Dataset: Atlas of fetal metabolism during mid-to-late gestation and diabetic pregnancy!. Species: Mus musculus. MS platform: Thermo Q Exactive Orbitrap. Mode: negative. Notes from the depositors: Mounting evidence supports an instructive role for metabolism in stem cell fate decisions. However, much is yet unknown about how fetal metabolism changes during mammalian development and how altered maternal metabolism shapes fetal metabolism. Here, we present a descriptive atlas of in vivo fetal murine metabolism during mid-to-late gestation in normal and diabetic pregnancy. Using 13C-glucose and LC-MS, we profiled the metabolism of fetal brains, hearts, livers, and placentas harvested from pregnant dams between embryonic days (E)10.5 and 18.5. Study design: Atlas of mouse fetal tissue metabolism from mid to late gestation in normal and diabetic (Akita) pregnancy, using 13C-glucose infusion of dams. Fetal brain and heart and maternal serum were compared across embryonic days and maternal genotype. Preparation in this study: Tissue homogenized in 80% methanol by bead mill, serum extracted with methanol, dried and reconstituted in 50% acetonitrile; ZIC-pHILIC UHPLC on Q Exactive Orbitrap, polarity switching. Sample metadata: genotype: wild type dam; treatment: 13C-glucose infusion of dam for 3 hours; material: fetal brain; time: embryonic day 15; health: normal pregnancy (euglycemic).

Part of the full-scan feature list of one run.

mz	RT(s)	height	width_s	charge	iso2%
184.8949	1462	2.5e4	68	-	-
259.9199	1466	2.6e4	208	-	-
79.9555	1469	2.5e4	202	-	-
94.9540	1469	2.4e4	90	-	-
302.9270	1473	3.0e4	201	-	-
95.0043	1473	1.9e4	43	-	-
166.1092	1476	2.4e4	174	-	-
167.0522	1476	1.6e4	32	-	-
183.0302	1480	6.8e4	29	-	-
185.0285	1480	2.3e4	54	-	-
301.9306	1480	1.6e4	137	-	-
424.9112	1483	1.4e4	190	-	-
169.0856	1483	1.4e4	145	-	-
182.9870	1487	1.1e5	22	-	-
182.9974	1487	3.1e4	65	-	-
166.0304	1487	2.2e4	22	-	-
166.1110	1487	1.4e4	43	-	-
167.0522	1494	1.6e4	18	-	-
184.9864	1498	3.6e4	39	-	-
166.0454	1498	1.7e4	140	-	-
109.0028	1505	1.6e4	58	-	-
184.9513	1512	3.1e4	187	-	-
77.0130	1512	1.8e4	54	-	-
182.8960	1516	9.1e4	21	-	-
106.0395	1516	2.4e4	32	-	-
167.0522	1516	1.6e4	64	-	-
182.9272	1523	2.1e4	51	-	-
182.9902	1526	1.0e5	108	-	-
184.9882	1526	3.5e4	32	-	-
166.0756	1526	2.5e4	61	-	-
182.9346	1537	1.1e5	18	-	-
184.9311	1537	3.7e4	18	-	-
182.9945	1537	3.4e4	72	-	-
166.0290	1537	2.6e4	69	-	-
182.8978	1541	1.2e5	61	-	-
184.8930	1541	3.8e4	43	-	-
165.9959	1541	2.7e4	50	-	-
100.9841	1552	2.6e5	86	-	-
166.0776	1552	1.6e4	43	-	-
182.9550	1556	9.1e4	140	-	-
116.9270	1566	1.3e5	14	-	-
194.9046	1566	7.3e4	14	-	-
185.0279	1566	3.6e4	75	-	-
184.9529	1570	2.6e4	79	-	-
167.0521	1570	1.7e4	22	-	-
166.0601	1573	1.9e4	29	-	-
94.9914	1577	2.5e4	25	-	-
114.9347	1577	2.2e4	82	-	-
77.0130	1577	1.8e4	82	-	-
182.9353	1581	1.1e5	64	-	-
182.9871	1581	9.9e4	49	-	-
184.9317	1581	3.4e4	67	-	-
166.0293	1581	2.5e4	67	-	-
94.9689	1581	1.4e4	71	-	-
79.9554	1587	2.5e4	18	-	-
184.9863	1591	4.0e4	57	-	-
182.9796	1591	2.8e4	128	-	-
166.0457	1591	1.9e4	125	-	-
182.9381	1595	6.1e4	25	-	-
79.9554	1598	2.6e4	14	-	-
182.8959	1605	1.0e5	28	-	-
183.0276	1609	1.1e5	18	-	-
185.0258	1609	3.7e4	88	-	-
94.9914	1612	2.7e4	39	-	-
166.1093	1612	2.7e4	141	-	-
184.9514	1619	3.1e4	67	-	-
166.1111	1619	2.3e4	92	-	-
166.0758	1623	2.7e4	49	-	-
166.0602	1626	1.9e4	46	-	-
184.9888	1630	3.4e4	32	-	-
182.9372	1633	1.1e5	32	-	-
166.0306	1633	2.7e4	25	-	-
167.0523	1640	2.0e4	49	-	-
166.0457	1644	1.9e4	53	-	-
116.9270	1647	8.2e4	14	-	-
194.9048	1647	4.5e4	18	-	-
143.9141	1647	2.2e4	14	-	-
182.9351	1668	9.4e4	24	-	-
184.9315	1668	2.9e4	28	-	-
